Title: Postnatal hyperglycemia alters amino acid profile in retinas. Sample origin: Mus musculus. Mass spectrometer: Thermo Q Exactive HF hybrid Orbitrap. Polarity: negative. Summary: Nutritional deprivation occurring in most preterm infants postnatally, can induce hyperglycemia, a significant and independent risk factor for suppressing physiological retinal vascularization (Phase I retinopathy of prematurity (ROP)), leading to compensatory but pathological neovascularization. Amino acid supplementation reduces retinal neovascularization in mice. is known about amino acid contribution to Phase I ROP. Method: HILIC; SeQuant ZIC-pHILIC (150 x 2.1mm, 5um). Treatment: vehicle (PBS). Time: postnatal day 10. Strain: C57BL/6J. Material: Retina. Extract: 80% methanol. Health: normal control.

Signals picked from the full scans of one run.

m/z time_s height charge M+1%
307.079 499 2.0e4 - -
326.060 501 4.5e4 - -
304.052 501 4.3e4 - -
199.037 501 3.6e4 - -
485.164 501 2.6e4 - -
127.075 501 2.4e4 - -
147.066 501 2.0e4 - -
242.145 501 1.9e4 - -
175.061 501 1.7e4 - -
214.021 502 1.1e5 - -
96.976 502 9.9e4 - -
364.981 502 2.4e4 - -
264.060 503 1.0e5 - -
213.000 503 9.2e4 1 6
112.987 503 8.4e4 - -
344.067 503 3.0e4 - -
438.075 503 2.6e4 - -
243.075 503 2.5e4 - -
507.145 503 2.2e4 - -
394.111 503 2.0e4 - -
222.097 504 5.1e4 - -
347.024 504 4.9e4 1 14
89.008 504 4.2e4 - -
133.014 504 2.5e4 - -
416.093 506 4.1e4 1 16
189.087 506 2.7e4 - -
175.024 506 2.3e4 - -
384.060 506 2.2e4 - -
239.958 506 2.0e4 - -
161.044 506 1.9e4 - -
226.996 507 1.3e5 1 8
185.092 507 8.0e4 1 10
235.008 507 6.3e4 - -
93.018 507 3.7e4 - -
96.984 507 2.4e4 - -
177.033 507 1.9e4 - -
362.114 507 1.8e4 - -
108.019 509 1.1e5 - -
195.043 509 1.0e5 - -
94.963 509 3.2e4 - -
89.008 509 2.8e4 - -
347.078 509 2.1e4 - -
113.023 509 2.1e4 - -
415.109 509 1.9e4 - -
179.055 510 1.2e5 - -
187.097 510 9.4e4 1 10
395.095 510 8.0e4 1 13
417.077 510 4.2e4 1 16
151.059 511 9.2e4 1 6
149.044 511 5.9e4 - -
94.996 511 3.2e4 - -
134.027 511 2.6e4 - -
150.075 511 2.4e4 - -
324.057 514 1.4e5 1 9
343.053 514 6.6e4 1 15
210.076 514 3.8e4 - -
346.039 514 3.3e4 - -
393.127 514 2.7e4 - -
302.075 514 2.4e4 - -
173.056 515 1.2e5 1 7
159.029 515 9.1e4 1 7
784.150 515 4.0e4 1 31
236.059 515 2.9e4 - -
265.044 515 2.7e4 - -
365.036 517 3.7e4 - -
391.571 517 2.2e4 - -
255.109 517 1.8e4 - -
151.038 518 1.0e5 - -
384.050 518 2.6e4 - -
435.089 518 2.2e4 - -
133.051 520 6.2e4 - -
81.045 520 5.9e4 - -
146.081 520 5.8e4 - -
120.055 520 5.7e4 - -
171.067 520 5.0e4 - -
367.037 520 4.5e4 - -
496.105 520 4.1e4 - -
105.045 520 4.0e4 - -
134.035 520 3.9e4 - -
190.970 520 3.7e4 - -
177.077 520 3.7e4 - -
175.062 520 3.5e4 - -
162.066 520 3.2e4 - -
189.077 520 2.7e4 - -
202.072 520 2.5e4 - -
128.991 520 2.4e4 - -
107.024 520 2.2e4 - -
361.130 520 2.1e4 - -
214.072 520 2.0e4 - -
132.055 521 1.4e5 - -
145.051 521 1.2e5 - -
131.035 521 8.7e4 - -
121.051 521 5.5e4 - -
148.050 521 5.4e4 - -
186.077 521 4.9e4 - -
122.035 521 4.3e4 - -
157.051 521 3.7e4 - -
159.067 521 3.6e4 - -
118.040 521 3.4e4 - -
130.040 521 3.4e4 - -
